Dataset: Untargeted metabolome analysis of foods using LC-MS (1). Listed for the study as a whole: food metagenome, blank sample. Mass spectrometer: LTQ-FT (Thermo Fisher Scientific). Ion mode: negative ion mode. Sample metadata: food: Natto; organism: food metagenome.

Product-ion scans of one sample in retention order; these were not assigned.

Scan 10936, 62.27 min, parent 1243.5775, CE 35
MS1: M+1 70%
> 1225.564 117
> 1224.612 247
> 1212.311 51
> 1201.552 999
> 1198.452 50
> 1183.551 350
> 1093.494 196
> 1055.536 127
> 1051.567 123
> 1037.425 76
> 1013.586 175
> 1009.310 257
> 995.507 186
> 977.454 57
> 967.479 546
> 959.506 61
> 949.362 77
> 923.471 129
> 907.586 66
> 881.468 69
> 871.518 93
> 863.342 52

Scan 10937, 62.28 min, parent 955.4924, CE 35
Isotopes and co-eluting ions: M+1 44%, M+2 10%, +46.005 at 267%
> 938.485 668
> 937.445 999
> 894.466 182
> 893.527 336
> 810.613 153
> 809.561 346
> 765.531 70
> 748.517 157
> 747.382 301
> 630.556 220
> 629.428 390
> 611.359 233
> 585.379 81
> 540.517 185
> 539.445 412
> 523.445 111
> 472.562 177
> 471.480 270
> 453.447 123
> 451.529 122
> 424.434 73
> 423.490 107

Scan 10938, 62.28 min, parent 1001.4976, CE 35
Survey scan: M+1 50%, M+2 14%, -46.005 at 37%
> 985.031 999
> 980.917 238
> 979.483 431
> 973.799 566
> 972.602 909
> 970.504 280
> 962.996 154
> 958.897 189
> 954.068 308
> 947.043 328
> 942.798 236
> 937.307 413
> 930.538 149
> 929.721 190
> 923.462 241
> 912.402 206
> 902.648 157
> 801.874 145
> 616.388 186
> 595.383 196
> 555.921 331
> 479.449 152

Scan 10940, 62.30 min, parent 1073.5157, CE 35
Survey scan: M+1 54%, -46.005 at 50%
> 1058.269 137
> 1056.506 999
> 1055.693 553
> 1052.565 533
> 1047.931 136
> 1044.433 151
> 1030.849 105
> 1029.416 294
> 1026.172 158
> 958.699 268
> 928.779 212
> 924.472 129
> 917.812 107
> 858.148 150
> 841.595 157
> 778.410 134
> 748.736 153
> 682.469 181
> 657.550 115
> 613.456 116
> 595.633 142
> 463.733 188

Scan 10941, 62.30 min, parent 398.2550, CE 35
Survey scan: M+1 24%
> 380.270 86
> 368.312 999
> 311.365 63

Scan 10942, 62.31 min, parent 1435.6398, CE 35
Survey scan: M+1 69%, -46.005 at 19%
> 1417.642 416
> 1416.978 676
> 1397.770 192
> 1393.670 599
> 1392.684 269
> 1391.658 944
> 1390.572 999
> 1389.465 346
> 1375.595 218
> 1360.949 406
> 1353.152 160
> 1349.690 173
> 1289.337 245
> 1270.908 188
> 1247.812 756
> 1229.763 438
> 1224.376 246
> 1205.440 166
> 1187.611 168
> 1169.807 160
> 1075.277 252
> 781.777 199

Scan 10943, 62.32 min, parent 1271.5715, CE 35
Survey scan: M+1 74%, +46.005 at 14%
> 1253.521 77
> 1229.491 999
> 1211.543 140
> 1125.687 69
> 1101.363 80
> 1091.403 221
> 1083.505 306
> 1065.380 204
> 1059.578 78
> 1041.519 484
> 1029.597 135
> 1023.456 520
> 1007.405 99
> 1005.536 213
> 987.611 74
> 965.442 294
> 921.508 214
> 879.397 106
> 875.502 277
> 861.419 221
> 843.526 67
> 815.424 75

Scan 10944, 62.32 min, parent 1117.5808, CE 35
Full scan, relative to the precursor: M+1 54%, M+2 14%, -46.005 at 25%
> 1099.609 153
> 1098.865 999
> 1096.237 271
> 1087.569 189
> 1086.322 577
> 1073.976 392
> 1073.310 702
> 1072.370 262
> 1059.625 217
> 1035.255 151
> 1025.573 203
> 1016.052 332
> 1001.848 204
> 843.623 187
> 826.955 369
> 803.506 309
> 750.603 210
> 742.387 428
> 685.686 295
> 607.662 254
> 431.396 214
> 373.318 233

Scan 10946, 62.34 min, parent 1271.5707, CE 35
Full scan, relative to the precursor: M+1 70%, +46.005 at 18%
> 1253.476 75
> 1229.525 999
> 1211.477 213
> 1091.388 254
> 1083.455 331
> 1065.439 160
> 1059.648 90
> 1049.598 89
> 1041.597 464
> 1023.536 646
> 1007.334 165
> 1005.426 154
> 987.569 99
> 965.498 283
> 921.402 257
> 905.539 87
> 879.471 128
> 875.496 227
> 861.534 181
> 843.482 62
> 815.399 78
> 747.490 70

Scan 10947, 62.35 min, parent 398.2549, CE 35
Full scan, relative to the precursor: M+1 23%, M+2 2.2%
> 380.403 81
> 368.312 999
> 311.248 62

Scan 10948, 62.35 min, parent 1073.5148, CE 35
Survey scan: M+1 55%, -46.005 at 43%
> 1057.367 999
> 1048.601 145
> 1046.508 187
> 1044.592 280
> 1042.763 127
> 1031.659 140
> 1030.781 471
> 1016.750 104
> 994.491 146
> 987.642 127
> 963.582 144
> 959.701 178
> 934.188 102
> 916.666 97
> 912.904 145
> 898.048 94
> 892.433 211
> 679.607 115
> 666.665 91
> 611.351 217
> 596.879 86
> 534.441 89

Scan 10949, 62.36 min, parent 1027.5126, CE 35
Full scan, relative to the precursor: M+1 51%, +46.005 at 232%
> 984.519 999
> 983.729 495

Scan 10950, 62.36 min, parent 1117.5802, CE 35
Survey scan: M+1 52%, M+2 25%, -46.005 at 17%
> 1099.662 999
> 1098.738 797
> 1095.315 226
> 1087.739 154
> 1085.702 214
> 1073.525 488
> 1037.378 138
> 1031.965 171
> 1017.481 145
> 1002.487 488
> 985.557 251
> 955.246 217
> 947.264 244
> 943.783 140
> 926.465 160
> 914.660 130
> 868.616 189
> 833.011 177
> 830.598 439
> 811.680 208
> 803.493 222
> 327.135 146

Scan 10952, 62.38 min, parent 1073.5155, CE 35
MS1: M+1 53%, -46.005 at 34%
> 1058.938 112
> 1057.601 881
> 1056.735 999
> 1053.094 139
> 1048.293 109
> 1046.161 212
> 1031.510 398
> 1030.721 370
> 1015.964 125
> 1002.540 157
> 987.367 111
> 978.792 186
> 944.928 146
> 912.757 175
> 899.822 139
> 863.862 100
> 815.747 115
> 796.055 113
> 754.349 367
> 728.596 90
> 641.446 146
> 611.409 172

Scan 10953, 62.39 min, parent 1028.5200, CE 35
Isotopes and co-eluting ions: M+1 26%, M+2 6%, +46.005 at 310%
> 984.544 999
> 983.540 381

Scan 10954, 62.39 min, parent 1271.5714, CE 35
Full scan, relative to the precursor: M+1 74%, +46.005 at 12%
> 1252.624 84
> 1229.519 999
> 1211.505 130
> 1187.569 54
> 1169.548 59
> 1101.482 57
> 1091.496 214
> 1083.552 303
> 1065.554 197
> 1059.579 72
> 1049.496 73
> 1041.580 380
> 1023.528 561
> 1007.452 117
> 1005.508 144
> 987.698 77
> 965.463 300
> 947.235 53
> 921.533 141
> 879.510 67
> 875.602 242
> 861.516 131

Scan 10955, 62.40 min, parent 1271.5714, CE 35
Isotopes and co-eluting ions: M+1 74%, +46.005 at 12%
> 1230.593 666
> 1229.528 999
> 1212.574 162
> 1211.352 176
> 1091.428 287
> 1084.548 155
> 1083.453 300
> 1065.420 147
> 1049.486 154
> 1042.435 279
> 1041.503 702
> 1024.522 272
> 1023.489 668
> 1007.434 149
> 1006.597 144
> 1005.464 248
> 965.477 280
> 921.466 317
> 879.499 146
> 875.494 311
> 861.508 156
> 815.428 123

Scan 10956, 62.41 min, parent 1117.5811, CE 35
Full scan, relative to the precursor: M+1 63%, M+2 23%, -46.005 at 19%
> 1102.583 288
> 1099.615 278
> 1098.812 780
> 1087.697 842
> 1086.696 298
> 1073.479 999
> 1072.713 465
> 1059.552 385
> 1013.647 295
> 972.363 376
> 971.639 268
> 961.887 186
> 941.944 495
> 908.593 291
> 884.876 255
> 881.839 232
> 830.578 385
> 829.536 499
> 814.383 215
> 789.385 237
> 685.472 541
> 465.550 191

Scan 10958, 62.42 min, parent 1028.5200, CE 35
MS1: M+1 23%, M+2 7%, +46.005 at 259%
> 984.531 999
> 983.545 299

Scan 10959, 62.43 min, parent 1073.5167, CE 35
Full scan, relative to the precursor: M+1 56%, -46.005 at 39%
> 1057.212 999
> 1053.624 90
> 1053.000 485
> 1050.729 98
> 1044.983 137
> 1039.019 97
> 1035.337 91
> 1031.545 95
> 1030.764 250
> 1021.037 116
> 1013.008 92
> 989.612 78
> 986.577 191
> 972.506 157
> 951.701 144
> 935.732 111
> 929.732 77
> 899.446 71
> 892.617 131
> 793.514 95
> 748.270 103
> 734.753 90

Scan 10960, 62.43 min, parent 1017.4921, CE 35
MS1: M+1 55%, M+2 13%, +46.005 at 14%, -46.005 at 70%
> 999.647 52
> 998.540 137
> 994.018 171
> 986.616 96
> 974.715 230
> 973.613 455
> 972.686 999
> 953.495 425
> 946.486 186
> 934.633 122
> 914.025 171
> 900.566 214
> 892.934 138
> 807.667 145
> 757.534 63
> 686.259 118
> 670.504 89
> 582.657 44
> 579.363 207
> 569.570 184
> 521.349 88
> 429.306 116

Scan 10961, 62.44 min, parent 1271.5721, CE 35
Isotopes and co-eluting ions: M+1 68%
> 1230.526 464
> 1229.545 999
> 1211.512 187
> 1092.562 96
> 1091.448 215
> 1084.480 178
> 1083.434 265
> 1065.500 143
> 1049.321 112
> 1042.566 252
> 1041.482 390
> 1024.470 219
> 1023.472 506
> 1007.305 116
> 1006.500 95
> 1005.523 191
> 987.512 107
> 965.452 227
> 921.435 241
> 879.519 102
> 875.473 208
> 861.384 133

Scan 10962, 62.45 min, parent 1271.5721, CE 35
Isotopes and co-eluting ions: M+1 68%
> 1254.566 67
> 1231.562 999
> 1230.499 423
> 1213.643 208
> 1212.732 91
> 1093.484 87
> 1092.490 133
> 1085.612 100
> 1084.681 116
> 1067.608 89
> 1051.466 103
> 1043.566 217
> 1042.499 179
> 1025.576 236
> 1024.493 260
> 1023.581 64
> 1009.450 115
> 1007.618 100
> 967.492 148
> 966.501 81
> 923.543 59
> 862.522 91

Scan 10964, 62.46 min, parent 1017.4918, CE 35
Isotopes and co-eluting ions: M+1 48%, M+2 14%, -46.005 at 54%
> 1000.797 202
> 986.829 163
> 985.391 53
> 973.870 215
> 972.880 999
> 943.395 282
> 849.815 56
> 834.939 206
> 806.793 87
> 798.515 50
> 791.689 230
> 677.260 115
> 632.430 50
> 585.638 68
> 531.484 59
> 464.379 138
> 413.229 112
> 399.155 144
> 372.424 56
> 367.339 46

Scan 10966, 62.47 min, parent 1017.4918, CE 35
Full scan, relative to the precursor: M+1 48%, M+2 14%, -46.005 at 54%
> 1009.524 336
> 1003.570 570
> 1000.634 999
> 988.576 402
> 982.573 317
> 974.425 577
> 972.835 113
> 964.976 265
> 904.276 128
> 887.556 208
> 871.498 221
> 863.815 136
> 859.309 109
> 844.247 96
> 789.316 154
> 715.349 167
> 710.475 78
> 685.145 113
> 548.444 166
> 504.670 129
> 476.079 86
> 325.311 176

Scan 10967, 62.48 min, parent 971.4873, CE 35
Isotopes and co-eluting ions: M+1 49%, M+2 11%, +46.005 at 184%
> 954.408 327
> 953.440 639
> 910.534 120
> 909.394 286
> 810.534 200
> 809.483 372
> 791.674 66
> 765.601 54
> 748.529 127
> 747.471 269
> 647.543 104
> 630.544 146
> 629.441 473
> 612.392 148
> 611.323 526
> 540.508 291
> 539.463 999
> 481.191 64
> 472.452 100
> 471.497 131
> 451.390 153
> 423.467 50

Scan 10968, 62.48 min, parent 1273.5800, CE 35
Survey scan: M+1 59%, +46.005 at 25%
> 1254.782 69
> 1231.570 999
> 1230.659 428
> 1229.754 100
> 1213.516 373
> 1093.536 103
> 1092.347 112
> 1085.502 137
> 1084.354 63
> 1067.417 135
> 1051.320 68
> 1043.584 224
> 1042.582 118
> 1025.470 294
> 1024.328 128
> 1009.550 92
> 1007.572 87
> 1006.527 67
> 967.387 229
> 966.365 75
> 923.518 84
> 863.498 89

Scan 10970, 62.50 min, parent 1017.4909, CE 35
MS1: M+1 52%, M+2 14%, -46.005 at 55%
> 1002.026 103
> 999.526 237
> 998.875 372
> 997.657 104
> 987.266 290
> 973.822 88
> 972.887 999
> 959.387 70
> 955.396 190
> 941.655 107
> 844.913 109
> 797.319 135
> 774.586 85
> 768.462 90
> 677.409 212
> 580.426 148
> 565.754 103

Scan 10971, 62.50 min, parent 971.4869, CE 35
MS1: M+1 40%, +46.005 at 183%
> 953.501 631
> 952.793 53
> 927.681 40
> 909.543 279
> 809.590 311
> 791.654 92
> 765.648 86
> 747.599 262
> 647.651 49
> 629.446 463
> 611.357 443
> 567.539 42
> 539.433 999
> 471.404 232
> 469.368 59
> 451.489 135
> 423.365 60

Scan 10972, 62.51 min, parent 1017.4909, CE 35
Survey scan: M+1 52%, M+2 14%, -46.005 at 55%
> 999.973 213
> 998.714 217
> 988.379 236
> 974.693 999
> 973.720 422
> 956.297 266
> 955.517 133
> 947.526 217
> 903.668 181
> 888.662 134
> 821.040 132
> 811.589 156
> 792.623 152
> 779.435 170
> 716.731 195
> 691.520 142
> 682.278 142
> 670.342 123
> 669.345 147
> 642.380 126
> 586.340 167
> 567.785 116

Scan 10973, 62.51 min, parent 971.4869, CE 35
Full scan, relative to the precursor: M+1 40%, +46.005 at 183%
> 954.435 280
> 953.500 598
> 910.471 138
> 909.411 295
> 810.545 173
> 809.596 335
> 791.497 85
> 748.413 95
> 747.453 280
> 647.455 91
> 630.470 139
> 629.473 458
> 612.395 143
> 611.386 523
> 540.478 300
> 539.467 999
> 472.545 50
> 471.454 209
> 452.494 53
> 451.463 161
> 439.446 57
> 423.430 135

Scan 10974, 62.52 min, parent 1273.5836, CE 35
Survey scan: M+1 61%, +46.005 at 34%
> 1231.599 999
> 1230.842 381
> 1213.530 360
> 1093.563 131
> 1092.613 59
> 1085.493 181
> 1084.485 76
> 1067.577 156
> 1061.628 73
> 1051.547 95
> 1043.517 212
> 1042.523 60
> 1025.539 223
> 1024.505 99
> 1009.426 102
> 1007.535 91
> 967.484 204
> 966.637 68
> 923.613 59
> 881.197 64
> 863.499 70
> 749.407 59

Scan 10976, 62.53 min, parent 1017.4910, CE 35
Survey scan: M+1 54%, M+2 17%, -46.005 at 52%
> 1000.883 417
> 1000.246 999
> 998.643 195
> 996.344 233
> 988.717 759
> 974.515 336
> 973.505 822
> 955.752 296
> 945.408 359
> 929.008 179
> 906.340 382
> 889.861 171
> 807.562 183
> 758.630 121
> 734.644 287
> 669.604 169
> 618.686 174
> 614.596 168
> 516.994 194
> 498.439 152
> 473.192 156
> 453.415 173

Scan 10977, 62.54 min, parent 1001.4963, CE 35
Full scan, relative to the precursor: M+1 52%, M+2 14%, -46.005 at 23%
> 983.216 999
> 979.236 674
> 965.888 442
> 959.500 431
> 957.541 560
> 956.663 314
> 955.906 367
> 941.536 491
> 939.230 270
> 938.193 309
> 916.557 464
> 856.617 333
> 855.578 318
> 841.928 685
> 624.647 283
> 591.570 372
> 584.740 403
> 527.471 629
> 523.725 288
> 511.919 541
> 475.570 316
> 408.291 400

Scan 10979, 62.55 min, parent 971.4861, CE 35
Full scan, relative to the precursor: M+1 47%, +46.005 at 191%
> 954.429 293
> 953.528 600
> 910.566 160
> 909.512 374
> 810.503 239
> 809.478 280
> 791.588 74
> 765.502 69
> 748.477 60
> 747.440 278
> 647.301 96
> 630.499 106
> 629.497 500
> 612.405 111
> 611.314 471
> 540.520 232
> 539.428 999
> 481.303 63
> 472.476 60
> 471.361 290
> 451.463 101
> 423.362 86

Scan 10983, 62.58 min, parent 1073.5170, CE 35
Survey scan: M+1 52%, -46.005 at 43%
> 1055.526 999
> 1054.680 330
> 1043.813 265
> 1041.969 147
> 1031.769 251
> 1030.658 112
> 1029.522 351
> 1013.676 182
> 1011.536 457
> 987.893 163
> 911.682 698
> 900.538 111
> 874.093 311
> 865.721 209
> 747.656 227
> 746.504 157
> 733.387 147
> 670.425 121
> 656.598 203
> 624.511 142
> 540.666 143
> 457.187 304

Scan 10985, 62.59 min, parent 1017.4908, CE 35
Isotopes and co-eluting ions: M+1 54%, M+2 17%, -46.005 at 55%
> 1001.409 999
> 997.815 598
> 997.140 325
> 989.484 214
> 975.718 351
> 973.458 121
> 959.609 103
> 956.766 260
> 953.607 163
> 903.650 108
> 897.892 135
> 879.438 105
> 842.566 201
> 763.389 197
> 663.438 118
> 661.253 154
> 644.373 132
> 603.185 697
> 594.297 197
> 587.445 266
> 358.292 187
> 292.181 129

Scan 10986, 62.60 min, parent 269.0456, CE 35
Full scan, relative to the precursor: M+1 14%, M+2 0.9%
> 251.155 90
> 242.053 83
> 241.036 351
> 240.062 134
> 226.968 272
> 226.137 64
> 225.055 999
> 224.050 656
> 213.108 270
> 210.929 69
> 201.025 500
> 199.115 181
> 197.075 302
> 196.079 222
> 194.827 52
> 183.099 207
> 181.071 568
> 170.885 49
> 169.144 114
> 156.979 61
> 147.082 71
> 133.080 68

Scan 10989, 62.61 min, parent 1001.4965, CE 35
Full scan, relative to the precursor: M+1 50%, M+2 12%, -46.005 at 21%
> 982.541 999
> 971.791 477
> 971.183 886
> 959.630 659
> 957.713 699
> 940.643 659
> 919.412 765
> 915.406 351
> 899.720 355
> 897.562 591
> 896.659 306
> 884.668 303
> 872.454 515
> 820.679 693
> 743.450 461
> 687.469 309
> 640.470 375
> 626.515 379
> 625.621 388
> 534.320 559
> 457.772 289
> 381.342 355

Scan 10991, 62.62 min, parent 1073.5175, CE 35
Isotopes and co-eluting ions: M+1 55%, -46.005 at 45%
> 1057.087 195
> 1055.731 999
> 1054.834 507
> 1049.554 180
> 1043.479 278
> 1031.735 194
> 1030.628 124
> 1029.799 114
> 1011.333 442
> 973.805 83
> 927.043 117
> 911.549 311
> 898.599 110
> 890.833 90
> 869.597 108
> 865.713 265
> 864.543 96
> 781.329 77
> 755.665 112
> 747.435 380
> 731.477 147
> 615.140 118

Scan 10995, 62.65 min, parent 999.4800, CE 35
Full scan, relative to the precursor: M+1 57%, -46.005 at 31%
> 981.606 999
> 980.945 176
> 979.780 194
> 968.943 112
> 965.941 110
> 957.585 392
> 955.016 137
> 939.620 329
> 897.607 155
> 895.562 174
> 894.512 123
> 883.771 107
> 824.794 129
> 771.696 118
> 701.600 324
> 673.539 186
> 672.393 163
> 654.620 180
> 632.272 252
> 627.706 152
> 624.305 206
> 584.486 174

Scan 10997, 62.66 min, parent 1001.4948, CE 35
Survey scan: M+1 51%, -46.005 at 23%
> 987.418 294
> 984.811 787
> 984.018 999
> 981.460 918
> 980.097 282
> 970.117 210
> 958.233 492
> 957.449 262
> 942.657 290
> 940.734 170
> 906.426 339
> 784.731 398
> 756.425 222
> 731.824 366
> 729.290 190
> 727.486 154
> 702.651 272
> 688.688 188
> 630.496 269
> 613.605 196
> 586.436 160
> 570.476 170

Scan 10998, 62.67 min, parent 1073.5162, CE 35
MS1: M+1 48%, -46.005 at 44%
> 1056.356 86
> 1055.294 999
> 1050.529 85
> 1031.695 115
> 1029.517 187
> 1028.470 148
> 1012.728 93
> 1011.517 254
> 1007.555 117
> 986.037 98
> 958.027 195
> 953.880 127
> 940.669 95
> 926.600 114
> 911.472 191
> 795.968 206
> 747.488 113
> 703.423 114
> 682.987 85
> 641.542 92
> 640.442 91
> 596.602 140

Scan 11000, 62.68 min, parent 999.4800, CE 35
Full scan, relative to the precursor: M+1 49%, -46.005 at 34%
> 981.433 999
> 968.777 147
> 963.648 123
> 957.491 885
> 955.490 866
> 954.587 165
> 939.755 241
> 937.582 202
> 926.470 457
> 913.593 264
> 912.605 173
> 786.369 150
> 700.573 152
> 691.375 207
> 672.971 153
> 655.517 122
> 563.230 246
> 558.504 129
> 531.281 182
> 488.660 207
> 398.283 178
> 339.372 238

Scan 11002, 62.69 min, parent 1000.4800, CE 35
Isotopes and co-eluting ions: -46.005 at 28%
> 985.595 203
> 982.438 999
> 981.621 223
> 970.427 518
> 966.888 260
> 956.645 859
> 955.607 376
> 939.450 130
> 938.404 160
> 885.829 168
> 853.845 131
> 820.882 394
> 720.690 216
> 713.456 174
> 633.727 166
> 625.425 150
> 609.823 178
> 583.466 206
> 569.646 116
> 521.578 111
> 513.624 135
> 468.409 100

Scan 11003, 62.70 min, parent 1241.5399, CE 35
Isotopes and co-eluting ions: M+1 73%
> 1223.530 325
> 1222.598 534
> 1218.622 52
> 1211.751 71
> 1199.389 53
> 1196.511 54
> 1188.826 52
> 1177.045 45
> 1038.656 583
> 1037.533 999
> 994.689 41
> 984.364 43
> 941.538 55
> 753.624 52

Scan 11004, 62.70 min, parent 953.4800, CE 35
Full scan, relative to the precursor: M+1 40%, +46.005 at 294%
> 937.957 56
> 935.399 999
> 909.563 51
> 908.478 131
> 891.298 293
> 807.487 340
> 789.225 41
> 763.656 61
> 745.461 322
> 627.417 585
> 609.397 229
> 583.353 80
> 565.396 49
> 537.496 513
> 469.429 266
> 449.321 127

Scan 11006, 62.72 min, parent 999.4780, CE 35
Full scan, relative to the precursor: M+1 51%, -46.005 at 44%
> 981.505 691
> 968.968 617
> 965.423 558
> 955.503 765
> 954.764 490
> 953.578 443
> 939.371 999
> 895.641 972
> 837.461 339
> 809.959 967
> 808.433 366
> 795.667 684
> 792.002 580
> 789.796 577
> 715.769 462
> 689.568 359
> 672.817 752
> 659.288 363
> 658.534 286
> 583.410 300
> 469.495 323
> 456.291 361

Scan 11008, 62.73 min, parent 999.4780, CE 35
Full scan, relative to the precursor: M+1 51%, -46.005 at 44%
> 982.835 261
> 982.116 999
> 970.677 355
> 969.469 391
> 957.461 213
> 956.740 570
> 955.838 221
> 940.931 247
> 940.283 185
> 900.652 314
> 896.326 234
> 892.978 348
> 840.206 310
> 792.620 296
> 778.578 406
> 694.602 185
> 684.479 180
> 673.557 303
> 625.858 275
> 475.248 186
> 460.313 219
> 428.281 193

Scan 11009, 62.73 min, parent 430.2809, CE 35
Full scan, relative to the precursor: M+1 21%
> 386.334 999

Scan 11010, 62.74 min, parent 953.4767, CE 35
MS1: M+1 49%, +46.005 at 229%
> 935.444 999
> 922.629 42
> 909.704 43
> 908.899 61
> 891.405 269
> 807.446 302
> 789.412 41
> 745.508 314
> 645.526 46
> 627.470 486
> 609.415 182
> 583.455 62
> 537.418 482
> 469.490 255
> 449.484 160

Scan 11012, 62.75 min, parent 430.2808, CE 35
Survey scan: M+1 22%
> 386.327 999

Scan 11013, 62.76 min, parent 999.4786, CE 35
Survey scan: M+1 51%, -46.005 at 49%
> 982.482 999
> 978.249 637
> 970.716 199
> 961.788 150
> 958.526 427
> 956.628 457
> 955.670 329
> 940.425 132
> 935.747 147
> 914.448 260
> 906.521 126
> 896.523 176
> 824.723 144
> 820.761 124
> 811.957 281
> 799.540 158
> 778.658 175
> 728.405 123
> 703.597 233
> 658.565 263
> 654.472 186
> 587.453 177

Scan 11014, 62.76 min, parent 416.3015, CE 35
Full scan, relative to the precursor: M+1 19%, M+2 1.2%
> 372.330 999

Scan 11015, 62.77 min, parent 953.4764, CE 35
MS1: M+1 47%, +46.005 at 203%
> 935.414 999
> 930.514 49
> 908.627 67
> 891.380 193
> 807.489 256
> 745.488 380
> 627.545 442
> 609.477 195
> 565.444 47
> 537.397 571
> 469.445 364
> 449.482 138

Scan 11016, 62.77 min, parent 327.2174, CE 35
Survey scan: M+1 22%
> 309.222 410
> 291.229 999
> 239.164 858
> 221.236 136
> 201.133 56
> 195.200 143
> 171.118 42

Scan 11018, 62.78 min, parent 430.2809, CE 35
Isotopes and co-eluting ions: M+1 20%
> 386.327 999

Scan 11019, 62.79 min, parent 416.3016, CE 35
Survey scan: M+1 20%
> 372.364 999

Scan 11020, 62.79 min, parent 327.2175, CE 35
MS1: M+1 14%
> 309.288 359
> 291.224 999
> 239.157 897
> 221.144 160
> 201.106 48
> 195.152 157

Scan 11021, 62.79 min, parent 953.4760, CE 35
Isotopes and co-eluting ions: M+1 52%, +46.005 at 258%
> 937.426 999
> 936.419 744
> 893.546 376
> 808.349 179
> 793.600 233
> 747.105 86
> 746.245 139
> 731.492 187
> 629.456 174
> 628.391 425
> 627.542 230
> 613.505 280
> 610.384 142
> 609.256 106
> 595.408 472
> 539.381 136
> 538.415 248
> 537.311 86
> 523.520 635
> 470.330 84
> 469.397 129
> 465.262 516

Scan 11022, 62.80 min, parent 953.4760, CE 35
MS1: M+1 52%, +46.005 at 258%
> 936.431 503
> 935.479 999
> 892.417 155
> 891.470 238
> 808.503 158
> 807.445 355
> 746.522 125
> 745.412 264
> 628.425 208
> 627.400 377
> 610.405 64
> 609.400 250
> 583.360 81
> 538.518 182
> 537.441 549
> 470.543 87
> 469.435 283
> 450.506 51
> 449.433 124

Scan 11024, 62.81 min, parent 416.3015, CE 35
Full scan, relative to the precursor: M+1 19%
> 372.336 999

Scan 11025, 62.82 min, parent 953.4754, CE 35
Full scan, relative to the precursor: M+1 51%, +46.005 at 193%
> 937.550 999
> 936.502 689
> 893.539 275
> 892.397 180
> 808.536 198
> 793.586 286
> 749.515 108
> 746.472 200
> 731.395 160
> 629.514 98
> 628.411 296
> 613.547 237
> 610.357 146
> 595.413 450
> 539.373 144
> 538.439 281
> 537.417 135
> 523.507 475
> 470.545 191
> 469.489 158
> 465.442 670
> 437.362 109
